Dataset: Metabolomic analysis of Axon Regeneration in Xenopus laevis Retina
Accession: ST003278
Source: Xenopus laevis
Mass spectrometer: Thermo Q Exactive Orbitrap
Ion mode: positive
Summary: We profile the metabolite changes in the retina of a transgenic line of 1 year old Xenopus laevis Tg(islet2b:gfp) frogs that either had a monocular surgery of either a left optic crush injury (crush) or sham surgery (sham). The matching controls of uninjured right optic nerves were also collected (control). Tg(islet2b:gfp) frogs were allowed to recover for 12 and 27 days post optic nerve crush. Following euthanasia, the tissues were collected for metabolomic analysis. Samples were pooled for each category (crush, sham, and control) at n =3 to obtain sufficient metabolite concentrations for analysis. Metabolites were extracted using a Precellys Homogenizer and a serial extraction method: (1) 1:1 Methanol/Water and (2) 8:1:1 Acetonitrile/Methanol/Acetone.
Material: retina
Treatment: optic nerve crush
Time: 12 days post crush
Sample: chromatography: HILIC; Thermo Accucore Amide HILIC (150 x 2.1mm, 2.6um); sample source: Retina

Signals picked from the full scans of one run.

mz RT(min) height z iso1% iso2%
164.040 1.22 5.8e5 - - -
380.336 1.22 5.7e5 - - -
495.090 1.22 5.7e5 - - -
160.133 1.22 5.6e5 - - -
405.053 1.22 5.6e5 - - -
220.079 1.22 5.6e5 - - -
368.424 1.22 5.5e5 - - -
196.206 1.22 5.5e5 - - -
270.315 1.22 5.5e5 - - -
81.988 1.22 5.5e5 - - -
499.222 1.22 5.4e5 - - -
208.118 1.22 5.4e5 - - -
121.974 1.22 5.2e5 - - -
127.123 1.22 5.1e5 - - -
475.302 1.22 5.0e5 - - -
182.190 1.22 5.0e5 - - -
439.222 1.22 5.0e5 - - -
411.161 1.22 4.9e5 1 42 -
742.449 1.22 4.7e5 1 45 -
479.358 1.22 4.7e5 - - -
729.417 1.22 4.7e5 - - -
669.417 1.22 4.6e5 1 49 -
155.144 1.22 4.6e5 - - -
123.055 1.22 4.5e5 - - -
561.396 1.22 4.5e5 - - -
547.381 1.22 4.5e5 - - -
301.216 1.22 4.5e5 - - -
473.264 1.22 4.4e5 - - -
69.045 1.22 4.4e5 - - -
221.074 1.22 4.4e5 - - -
272.294 1.22 4.4e5 - - -
489.339 1.22 4.3e5 - - -
658.509 1.22 4.3e5 1 45 -
342.336 1.22 4.3e5 - - -
703.379 1.22 4.3e5 - - -
564.358 1.22 4.2e5 - - -
577.371 1.22 4.2e5 - - -
477.343 1.22 4.2e5 - - -
228.232 1.22 4.1e5 - - -
111.092 1.22 4.1e5 - - -
505.313 1.22 4.1e5 - - -
312.362 1.22 4.1e5 - - -
752.514 1.22 4.0e5 1 55 -
71.082 1.22 3.9e5 - - -
114.128 1.22 3.8e5 - - -
205.075 1.22 3.8e5 - - -
231.127 1.22 3.8e5 - - -
525.288 1.22 3.8e5 - - -
352.305 1.22 3.7e5 - - -
461.348 1.22 3.7e5 - - -
251.185 1.22 3.7e5 - - -
713.444 1.22 3.6e5 - - -
644.494 1.22 3.6e5 - - -
635.412 1.22 3.5e5 - - -
702.535 1.22 3.5e5 - - -
630.478 1.22 3.5e5 - - -
449.348 1.22 3.5e5 - - -
434.266 1.22 3.4e5 - - -
153.138 1.22 3.4e5 - - -
680.479 1.22 3.4e5 - - -
239.148 1.22 3.4e5 - - -
674.504 1.22 3.3e5 1 5 -
496.420 1.22 3.3e5 - - -
158.154 1.22 3.3e5 - - -
155.154 1.22 3.2e5 - - -
252.144 1.22 3.2e5 - - -
540.425 1.22 3.2e5 - - -
328.232 1.22 3.2e5 - - -
572.436 1.22 3.2e5 - - -
444.308 1.22 3.1e5 - - -
326.253 1.22 3.0e5 - - -
577.391 1.22 3.0e5 - - -
533.365 1.22 2.9e5 - - -
547.279 1.22 2.9e5 - - -
511.085 1.22 2.9e5 - - -
708.509 1.22 2.8e5 - - -
616.462 1.22 2.8e5 - - -
242.247 1.22 2.8e5 - - -
376.259 1.22 2.7e5 - - -
245.110 1.22 2.7e5 - - -
688.520 1.22 2.7e5 - - -
231.113 1.22 2.6e5 - - -
400.305 1.22 2.5e5 - - -
590.425 1.22 2.5e5 - - -
608.384 1.22 2.5e5 - - -
145.076 1.22 2.5e5 - - -
280.190 1.22 2.5e5 - - -
516.294 1.22 2.5e5 - - -
591.406 1.22 2.5e5 - - -
407.049 1.22 2.5e5 - - -
619.438 1.22 2.5e5 - - -
634.451 1.22 2.4e5 - - -
507.328 1.22 2.4e5 - - -
458.144 1.22 2.4e5 - - -
796.540 1.22 2.4e5 - - -
367.104 1.22 2.4e5 - - -
786.475 1.22 2.4e5 - - -
97.076 1.22 2.4e5 - - -
303.141 1.22 2.3e5 - - -
130.159 1.22 2.3e5 - - -
308.243 1.22 2.2e5 - - -
447.382 1.22 2.2e5 - - -
605.422 1.22 2.2e5 - - -
540.446 1.22 2.2e5 - - -
159.113 1.22 2.2e5 - - -
197.094 1.22 2.2e5 - - -
569.313 1.22 2.2e5 - - -
283.126 1.22 2.2e5 - - -
660.488 1.22 2.2e5 - - -
408.368 1.22 2.1e5 - - -
243.155 1.22 2.1e5 - - -
422.383 1.22 2.1e5 - - -
148.097 1.22 2.1e5 - - -
479.095 1.22 2.1e5 - - -
867.524 1.22 2.1e5 - - -
115.123 1.22 2.1e5 - - -
230.248 1.22 2.1e5 - - -
416.285 1.22 2.1e5 - - -
659.582 1.22 2.0e5 - - -
678.477 1.22 2.0e5 - - -
663.464 1.22 2.0e5 - - -
267.149 1.22 2.0e5 - - -
762.556 1.22 2.0e5 - - -
205.074 1.22 1.9e5 - - -
368.288 1.22 1.9e5 - - -
195.149 1.22 1.9e5 - - -
732.545 1.22 1.9e5 - - -
102.092 1.34 2.0e6 - - -
263.088 1.34 1.8e6 - - -
180.059 1.34 1.6e6 1 7 5
146.117 1.34 1.6e6 - - -
198.097 1.34 1.5e6 - - -
300.325 1.34 1.4e6 1 18 -
305.156 1.34 1.3e6 1 8 -
261.130 1.34 1.3e6 1 10 -
217.104 1.34 1.2e6 - - -
88.112 1.34 1.2e6 - - -
113.107 1.34 1.2e6 1 7 -
393.285 1.34 1.2e6 1 18 -
282.315 1.34 1.0e6 1 12 29
360.361 1.34 1.0e6 1 26 -
318.291 1.34 9.6e5 1 25 28
212.149 1.34 7.6e5 - - -
324.150 1.34 7.5e5 1 24 -
277.113 1.34 6.1e5 1 23 -
432.237 1.34 6.0e5 1 28 -
488.357 1.34 6.0e5 1 26 -
346.309 1.34 5.6e5 1 28 -
522.318 1.34 5.5e5 1 31 -
337.145 1.34 5.5e5 1 28 -
195.122 1.34 4.3e5 - - -
438.378 1.34 4.3e5 - - -
87.092 1.34 4.2e5 - - -
87.100 1.34 4.1e5 - - -
318.278 1.34 4.0e5 1 17 -
228.268 1.34 4.0e5 - - -
444.331 1.34 3.8e5 1 31 -
527.273 1.34 3.4e5 1 30 -
95.061 1.34 3.3e5 - - -
273.166 1.34 3.3e5 - - -
326.377 1.34 3.3e5 1 20 -
443.333 1.34 3.2e5 - - -
493.312 1.34 3.2e5 1 30 -
371.091 1.34 3.2e5 - - -
399.250 1.34 3.2e5 1 16 -
449.286 1.34 3.1e5 - - -
179.063 1.34 3.1e5 - - -
81.045 1.34 3.1e5 - - -
277.104 1.34 3.1e5 - - -
461.271 1.34 3.0e5 - - -
123.055 1.34 3.0e5 - - -
365.156 1.34 3.0e5 - - -
342.101 1.34 3.0e5 - - -
597.339 1.34 2.9e5 1 31 -
398.240 1.34 2.9e5 - - -
123.079 1.34 2.9e5 - - -
299.305 1.34 2.8e5 - - -
314.304 1.34 2.8e5 - - -
409.182 1.34 2.8e5 - - -
394.352 1.34 2.8e5 - - -
321.130 1.34 2.7e5 1 36 -
483.247 1.34 2.7e5 1 42 -
631.299 1.34 2.7e5 - - -
553.312 1.34 2.7e5 - - -
167.154 1.34 2.7e5 - - -
208.118 1.34 2.6e5 - - -
387.086 1.34 2.6e5 1 42 -
313.320 1.34 2.6e5 - - -
331.208 1.34 2.5e5 - - -
271.274 1.34 2.5e5 - - -
100.112 1.34 2.4e5 - - -
270.278 1.34 2.3e5 - - -
587.273 1.34 2.3e5 - - -
368.424 1.34 2.2e5 1 16 -
285.289 1.34 2.2e5 - - -
312.289 1.34 2.2e5 - - -
144.982 1.34 2.2e5 - - -
132.102 1.34 2.2e5 - - -
415.302 1.34 2.2e5 - - -
422.319 1.34 2.2e5 - - -
